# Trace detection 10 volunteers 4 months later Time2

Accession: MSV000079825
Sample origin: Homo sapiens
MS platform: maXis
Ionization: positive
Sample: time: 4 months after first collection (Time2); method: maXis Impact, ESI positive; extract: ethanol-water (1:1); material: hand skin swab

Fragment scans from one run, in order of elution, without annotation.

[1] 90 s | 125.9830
strong (>30%): 83.0463 84.9577 92.0281 99.0180 108.9862 109.0660 115.0275
medium (5-30%): 97.0219 116.0008 116.0244

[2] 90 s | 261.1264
strong (>30%): 134.0089 136.9229 181.0534 183.0971 187.9521 199.0640 224.0765 226.9306 236.9660 238.9432

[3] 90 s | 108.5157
strong (>30%): 81.8806 87.0027 98.0105

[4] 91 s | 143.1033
strong (>30%): 84.9594 125.0947 125.9842
medium (5-30%): 85.0651 107.0865 107.1004 111.0349 116.9653 124.0122 131.9731

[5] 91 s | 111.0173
strong (>30%): 79.0168 82.0211 87.0046 88.0244 97.0082 97.0259 99.0119 100.0122 101.1224 111.0181

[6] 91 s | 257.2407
strong (>30%): 83.0463 86.0586 94.0612 96.0882 107.0860 151.0618 167.1151 221.1161 239.1433 257.2444

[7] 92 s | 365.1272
strong (>30%): 166.1260 177.0190 195.0938 207.0614 233.0760 248.0110 251.1615 307.2074 332.1255 342.1969

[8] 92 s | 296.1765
strong (>30%): 183.0993 197.0083
medium (5-30%): 86.1029 118.9909 164.0394 200.0818 205.0388 251.1362 257.2473 275.2655

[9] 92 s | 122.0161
strong (>30%): 79.0164 84.9580 88.0228 94.9318 97.0298 100.0346 102.0331 103.0549 109.0369 111.0370

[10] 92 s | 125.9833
strong (>30%): 84.9592
medium (5-30%): 80.9933 102.9709 107.0839 114.0413 115.0489 116.0094 123.0367 123.0610 125.9847

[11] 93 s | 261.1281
strong (>30%): 261.1310
medium (5-30%): 142.0517 162.9476 175.0807 181.0534 183.0997 215.0557 241.9398 242.0264 242.0636

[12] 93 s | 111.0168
strong (>30%): 79.0162 82.0211 87.0048 88.0062 88.0234 97.0258 99.0107 100.0326 109.0182 109.0348

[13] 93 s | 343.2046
strong (>30%): 183.0974 184.1004 184.1246 276.0486
medium (5-30%): 105.0322 163.0691 168.1019 189.9821 315.0356 321.2014

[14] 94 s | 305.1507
strong (>30%): 105.0322 137.0569 217.1153 225.1323 245.0570 280.6906 286.2699 305.1540
medium (5-30%): 125.0939 131.0737

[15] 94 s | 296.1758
strong (>30%): 183.1001
medium (5-30%): 98.0578 151.9952 153.1309 184.1176 208.0218 214.0266 231.1111 257.2538 267.0202

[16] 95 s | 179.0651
strong (>30%): 101.1184 105.0750 107.0468 119.0711 122.0233 132.0037 155.0307 169.0554 171.0851 179.0638

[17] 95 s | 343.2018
strong (>30%): 163.0755 183.0977 184.1059 233.0727
medium (5-30%): 116.0672 143.1054 225.1053 250.0710 269.0173 332.2267

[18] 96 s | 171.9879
strong (>30%): 88.0155 113.0403 130.0049 132.0003 149.9410 150.0143 152.9831 161.0350 162.0544 163.0059

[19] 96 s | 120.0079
strong (>30%): 91.0531 97.0317 100.0365 100.9703 106.0319 109.0451 120.0111
medium (5-30%): 118.0633

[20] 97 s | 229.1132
strong (>30%): 118.0855 119.9739 133.0978 134.1054 161.9986 175.1104 181.9837 186.9782 189.1269 191.0834

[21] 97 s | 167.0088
strong (>30%): 92.0814 104.9423 112.0036 125.9853 143.9949 144.0939 153.0289 162.0050 165.0398
medium (5-30%): 152.9485

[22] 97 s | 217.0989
strong (>30%): 88.9496 125.1004 141.0971 146.1174 176.0329 180.0849 188.0309 192.9920 195.0629 197.0582

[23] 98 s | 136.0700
strong (>30%): 136.0706
medium (5-30%): 86.0565 109.0242 117.9508 119.9543 126.0393 131.0530

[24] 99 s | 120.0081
strong (>30%): 84.9607 102.9698 109.0284
medium (5-30%): 95.1042 109.9551 110.1409

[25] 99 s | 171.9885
strong (>30%): 110.0031 125.9835 132.0013 148.0362 150.0123
medium (5-30%): 89.0585 111.0766 126.9615 161.0399 161.0575

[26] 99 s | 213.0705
strong (>30%): 97.0962 109.0990 111.0808 118.1411 125.9846 131.9293 173.9944 190.0833 198.1436 201.0623

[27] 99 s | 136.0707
strong (>30%): 136.0709
medium (5-30%): 113.9583 117.9552

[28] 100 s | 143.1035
strong (>30%): 84.9602 102.0329 102.9659 107.0858 115.9642 117.0534 121.0643 125.0947 125.9828 131.9752

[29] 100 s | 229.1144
strong (>30%): 118.0871 157.0118 183.1127 186.9788 193.1303 194.9419 196.0398 211.1044 211.1362 218.0721

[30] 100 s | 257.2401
strong (>30%): 103.0770 125.9813 133.0795 152.9978 155.0156 176.0694 188.0174 197.0191 197.0834 203.0626

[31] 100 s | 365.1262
strong (>30%): 115.0850 144.1084 183.1022 188.0766 194.1162 243.0986 279.0489 307.3046 321.1261 345.2035

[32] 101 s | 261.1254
strong (>30%): 86.0955 107.0818 132.1020 157.9811 161.0604 165.0555 178.9067 193.0089 221.0746 251.0889

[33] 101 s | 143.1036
strong (>30%): 84.9580 116.9717 125.0962 125.9875 132.8227 143.1059
medium (5-30%): 85.0649 124.9826 131.9731 133.9858

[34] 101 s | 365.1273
strong (>30%): 158.0362 197.9620 198.0152 209.0710 238.1194 243.0958 252.0927 299.0231 335.2375 341.8361

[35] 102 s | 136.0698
strong (>30%): 114.0605 136.0726
medium (5-30%): 107.0510 110.0285 112.0270 115.0383 117.9641 129.1713

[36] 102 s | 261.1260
strong (>30%): 132.1035 134.9414 143.1022 198.0517 203.0034 203.0743 218.1225 219.1348 242.0854 250.0777

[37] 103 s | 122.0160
strong (>30%): 79.0191 82.0211 88.0194 97.0279 100.0307 104.0118 111.0376

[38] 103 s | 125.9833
strong (>30%): 81.0435 81.0650 83.0464 84.9594 99.0260 102.9675 102.9810 107.0860 124.0189 125.9855

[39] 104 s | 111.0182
strong (>30%): 79.0155 87.0052 88.0230 90.0078 91.0249 97.0082 97.0270 98.0066 99.0120 100.0076

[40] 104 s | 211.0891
strong (>30%): 84.9580 125.9854 138.0500 165.0631 165.0835 165.1066 168.9540 186.9629 191.1333 211.0882

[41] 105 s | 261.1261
strong (>30%): 86.0973 132.0965 183.0916 196.9730 198.0431 202.0204 215.0556 239.1462 244.1612 249.0053

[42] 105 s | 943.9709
strong (>30%): 411.1134 432.0341 486.9936 544.9361 570.0327 673.1530 712.5279 713.7184 765.9605 775.6523

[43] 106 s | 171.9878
strong (>30%): 150.0145
medium (5-30%): 111.0432 116.9308 119.0815 125.9911 131.9936 133.0544 137.0254 151.0250 155.1496

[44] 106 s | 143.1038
strong (>30%): 84.9574 101.0083 101.9546 102.9671 116.9695 117.9812 125.0949 126.0395 131.0578 140.0566

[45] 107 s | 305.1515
strong (>30%): 83.0445 137.0568 162.9222 188.0667 259.1150 263.0834 265.0336 267.0418 276.0386 277.0679

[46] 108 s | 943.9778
strong (>30%): 225.1113 376.8284 413.0646 416.0755 496.9655 578.7133 691.3625 714.4999 730.9199 909.0126

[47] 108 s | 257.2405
strong (>30%): 101.0583 145.0273 145.1232 157.0817 203.1733 204.9341 232.9542 236.0568 239.1337 241.1384

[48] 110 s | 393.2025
strong (>30%): 149.0252 393.2076
medium (5-30%): 178.0849 181.0505 206.0686 223.1031 233.0878 279.1653 291.0407 318.9792

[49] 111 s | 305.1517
strong (>30%): 305.1553
medium (5-30%): 107.0673 137.0600 175.0647 181.0585 202.9861 214.8775 241.0364 247.0556 287.9862

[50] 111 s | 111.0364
strong (>30%): 79.0162 80.0146 87.0008 88.0234 97.0296 99.0119 100.0106 102.0370 108.0188 109.0389

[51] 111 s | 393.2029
strong (>30%): 284.2897 362.3395 393.2081
medium (5-30%): 133.9788 149.0201 167.0660 183.0942 267.2542 308.2858 309.1495

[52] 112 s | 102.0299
strong (>30%): 79.0174 88.0217
medium (5-30%): 75.0108 84.9602 85.0148 91.0269 93.8778 96.9631 97.0287 100.0328

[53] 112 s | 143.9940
strong (>30%): 84.9593 104.0095 122.0170 125.9844
medium (5-30%): 102.9720 105.0668 107.0797 117.9574 125.0938 131.0554

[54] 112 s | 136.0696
strong (>30%): 91.0569 98.0144 108.0850 117.9725 122.0386

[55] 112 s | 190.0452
strong (>30%): 97.9868 115.0253 126.9864 134.0641 143.9699 159.0460 159.0661 172.0313 173.0508 178.0132

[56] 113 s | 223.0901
strong (>30%): 111.0809 133.0980 171.0251 171.0460 180.9917 199.9944 201.1388 206.0973 210.0966 213.0755

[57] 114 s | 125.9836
strong (>30%): 84.9084 84.9599 101.0283 104.0168 115.0275
medium (5-30%): 85.0277 85.0589 107.0056 112.9451 125.9846

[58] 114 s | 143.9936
strong (>30%): 84.9583 102.0391 102.9720 104.0074 107.0818 122.0202 124.0432 125.0916 133.9720 143.9952

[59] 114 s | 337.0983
strong (>30%): 115.9622 181.0747 207.9759 225.1111 258.9964 299.1744 300.8946 316.1244 332.9927 333.1489

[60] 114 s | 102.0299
strong (>30%): 79.0168 88.0224 97.0270
medium (5-30%): 84.0103 84.9543 91.0259 92.8605
weak (<5%): 83.1188 88.0977 91.0683

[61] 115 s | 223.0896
strong (>30%): 85.0993 139.0387 141.9497 181.0373 195.0521 199.9973 200.9667 208.0822 209.0882 211.0295

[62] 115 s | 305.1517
strong (>30%): 132.9603 135.0823 135.1124 138.0677 181.0549 187.0664 214.0965 218.0636 229.0673 281.0175

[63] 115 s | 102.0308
strong (>30%): 79.0162 88.0212 91.0238 97.0268
medium (5-30%): 79.0633 84.0067 84.9396 84.9561 89.0211 100.0346

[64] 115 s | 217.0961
strong (>30%): 144.0789 173.1059 217.0988
medium (5-30%): 139.0739 145.0874 147.0139 165.0478 181.1230 186.0823 211.0159

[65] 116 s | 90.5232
strong (>30%): 79.0159 80.0093 88.0220 89.0154
medium (5-30%): 88.0025 88.0510

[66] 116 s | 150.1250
strong (>30%): 150.1268
medium (5-30%): 84.9589 120.0330 125.0204 128.0192 132.0061 137.0277 138.9987
weak (<5%): 104.0087 148.0316

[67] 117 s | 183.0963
strong (>30%): 141.9582 155.1149 159.9683 183.0992
medium (5-30%): 97.9665 101.9466 137.0207 143.9556 150.0653 161.9684

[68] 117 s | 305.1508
strong (>30%): 305.1550
medium (5-30%): 137.0564 173.0535 193.0734 208.9903 242.1905 258.1100 265.0357 268.9946 287.1292

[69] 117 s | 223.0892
strong (>30%): 97.9632 142.9616 143.9891 149.0431 154.0015 159.9710 180.1146 183.0970 189.1217 200.9718

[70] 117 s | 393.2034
strong (>30%): 393.2069
medium (5-30%): 161.0603 212.0339 223.0973 226.0380 237.0977 291.0952 336.1635 372.6638 377.0334

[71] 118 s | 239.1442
strong (>30%): 89.0595 133.0836
medium (5-30%): 88.0379 97.1022 139.0503 171.1292 177.1096 206.1058 215.0322 231.0262

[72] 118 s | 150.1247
strong (>30%): 150.1275
medium (5-30%): 88.0136 93.0715 110.0119 118.0093 120.0220 126.9774 128.0224 132.0077 135.1026

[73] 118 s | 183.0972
strong (>30%): 97.9702 141.9575 159.9706 165.0922 183.0994
medium (5-30%): 131.9798 143.9576 144.0013 160.0560 177.9788

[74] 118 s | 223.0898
strong (>30%): 223.0935
medium (5-30%): 97.9927 122.0342 160.9668 160.9895 169.0553 180.1172 183.0673 203.0542 211.0582

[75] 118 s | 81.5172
strong (>30%): 79.0171

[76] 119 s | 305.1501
strong (>30%): 113.0615 123.0654 132.1080 135.9721 137.0615 184.9492 195.0577 232.0107 264.9041 283.0464

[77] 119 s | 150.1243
strong (>30%): 150.1281
medium (5-30%): 109.1014 109.9804 123.1184 128.0168 130.0436 132.0040 133.0659 135.1032 142.0683

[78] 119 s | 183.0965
strong (>30%): 141.9595 183.1005
medium (5-30%): 93.0658 104.0067 113.9648 123.0431 141.0572 155.0654 163.1128 164.0496

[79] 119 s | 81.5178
strong (>30%): 79.0161
medium (5-30%): 79.1448

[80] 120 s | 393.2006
strong (>30%): 124.0477 133.0636 149.0213 195.0966 223.0906 225.9574 259.0574 285.9670 292.1030 334.9497

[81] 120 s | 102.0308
strong (>30%): 79.0159 88.0212 91.0244 97.0286
medium (5-30%): 80.0201 84.9561 100.0246
weak (<5%): 79.9809 90.8861 93.0217

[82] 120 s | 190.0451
strong (>30%): 144.0449 162.0556 190.0472
medium (5-30%): 125.9828 143.1092 143.9993 144.1014 147.0671 147.9518 158.0312

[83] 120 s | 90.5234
strong (>30%): 79.0169 88.0208
medium (5-30%): 79.0739 86.1065 86.9990

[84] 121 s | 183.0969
strong (>30%): 99.9730 116.9739 117.9813 125.0596 141.9574 147.0574 159.9696 161.0629 165.0563 165.0863

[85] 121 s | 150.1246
strong (>30%): 150.1270
medium (5-30%): 88.0100 103.0266 132.0050 138.0454 146.0281
weak (<5%): 105.0342 135.0546 136.9951 144.9795

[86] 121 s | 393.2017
strong (>30%): 137.1303 177.0216 199.0668 217.1065 218.0636 223.0921 225.1891 296.6874 350.2214 381.1060

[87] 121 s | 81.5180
strong (>30%): 79.0155

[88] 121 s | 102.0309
strong (>30%): 79.0163 88.0222 97.0300
medium (5-30%): 75.0109 82.0229 84.9619 91.0246 100.0352
weak (<5%): 88.1220 98.0696

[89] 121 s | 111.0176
strong (>30%): 79.0138 87.0009 88.0227 96.0110 97.0120 97.0272 99.0101 100.0201 101.0144 106.0141

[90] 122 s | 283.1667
strong (>30%): 133.0844 161.0679 167.0558 227.0267 243.2292 255.9976 259.0445 265.2606 273.1890 283.1655

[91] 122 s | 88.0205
strong (>30%): 86.0031

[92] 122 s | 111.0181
strong (>30%): 77.9962 87.0018 88.0068 88.0231 89.0004 96.0091 97.0253 99.0095 100.0335 106.0135

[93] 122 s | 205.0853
strong (>30%): 139.0504 141.0893 150.0361 151.0899 178.1222 186.0551 188.0697 205.0872
medium (5-30%): 144.0727 175.0385

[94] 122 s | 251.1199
strong (>30%): 105.0301 160.9896 166.0233 187.0555 193.0749 223.0527 226.9816 229.0522 231.0597 240.0519

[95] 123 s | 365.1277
strong (>30%): 139.0433 149.0261 159.0335 233.0637 253.1017 268.0619 282.1029 321.1342 324.8570 358.2108

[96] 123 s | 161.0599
strong (>30%): 97.9829 161.0616
medium (5-30%): 97.1003 115.9772 128.9474 129.0197 129.0401 139.0316 139.0517 142.0493

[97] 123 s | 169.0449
strong (>30%): 95.0870 123.0389 135.1102 139.0809 142.0612 148.0220 150.0313 155.0481 166.0029 169.0481

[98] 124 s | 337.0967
strong (>30%): 125.0984 151.0765 207.0128 223.0977 238.0427 245.0330 292.0640 296.9789 309.0730 335.1662

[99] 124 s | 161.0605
strong (>30%): 161.0633
medium (5-30%): 103.0327 139.0530 139.0786 141.0572 142.0375 147.0478 148.0535 150.0666 159.0562

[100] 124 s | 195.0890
strong (>30%): 187.0652 195.0926
medium (5-30%): 86.0918 111.1167 137.0557 138.0571 146.0383 155.0687 160.0794 169.0193

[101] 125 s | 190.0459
strong (>30%): 162.0536 190.0496
medium (5-30%): 96.9396 103.9458 117.0556 118.0180 144.0427 144.0988 172.0431 188.0503

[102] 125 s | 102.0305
strong (>30%): 79.0169 88.0224 97.0269
medium (5-30%): 83.0154 84.9609 88.0940 89.9983 91.0246 91.0493 100.0316

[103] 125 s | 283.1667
strong (>30%): 90.0625 183.0826 185.1657 221.1367 223.0929 224.1032 226.0769 239.1585 242.9840 260.0930

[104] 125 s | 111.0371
strong (>30%): 82.8795 88.0256 91.0322 97.0082 97.0258 100.0093 100.0306 100.9543 109.0182 111.0390

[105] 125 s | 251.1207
strong (>30%): 133.0268 156.0583 167.0764 188.0858 189.0943 206.0973 220.1670 228.0743 231.0596 233.0849

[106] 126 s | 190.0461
strong (>30%): 97.1042 130.9643 143.9986 144.0437 144.1022 162.0530 165.9797 169.0786 171.1006
medium (5-30%): 95.0520

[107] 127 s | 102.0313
strong (>30%): 79.0179 88.0225 91.0265 97.0285
medium (5-30%): 79.0526 82.0247 84.9589 90.8652 100.0305
weak (<5%): 82.9393

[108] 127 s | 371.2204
strong (>30%): 133.0870 371.2240
medium (5-30%): 153.0200 198.0486 213.1121 226.9755 226.9965 265.0334 270.0859 327.1977

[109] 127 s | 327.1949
strong (>30%): 89.0605 133.0876 165.0477 221.0464 238.9892 246.0494 267.2686 283.1731 298.0806 325.6753

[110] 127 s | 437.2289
strong (>30%): 181.0613 209.0690 223.0925 224.0967 239.1259 285.0285 305.1211 320.0999 402.0878 410.9761

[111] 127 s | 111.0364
strong (>30%): 79.0190 87.0027 88.0227 91.0057 97.0286 99.0109 100.0117 100.0265 101.0134 102.0310

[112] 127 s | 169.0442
strong (>30%): 109.0992 126.0283 131.0053 134.0180 137.0323 138.0430 155.0579 159.1188 169.0468
medium (5-30%): 155.1397

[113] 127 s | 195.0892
strong (>30%): 195.0891
medium (5-30%): 97.0611 110.0701 111.0767 116.0007 117.0384 130.9985 139.0433 151.0372 176.0352

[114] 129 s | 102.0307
strong (>30%): 79.0163 88.0221 97.0288
medium (5-30%): 82.0205 84.9561 88.0604 89.0230 91.0232 99.8774 100.0305

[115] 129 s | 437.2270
strong (>30%): 137.0674 192.0672 195.0799 223.0951 237.0733 252.1085 256.0423 277.1906 329.0904 375.2156

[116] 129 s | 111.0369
strong (>30%): 77.9998 79.0147 88.0212 91.0266 97.0298 99.0160 100.0306 100.9544 102.0371 109.0334

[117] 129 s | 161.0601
strong (>30%): 95.0870 97.9711 138.0454 139.0495 141.0879 143.0830 148.0559 149.0444 156.0534 159.0637

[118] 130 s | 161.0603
strong (>30%): 91.0304 113.0383 117.9844 125.0405 128.0428 129.0446 137.0418 141.9579 149.0480 151.0496
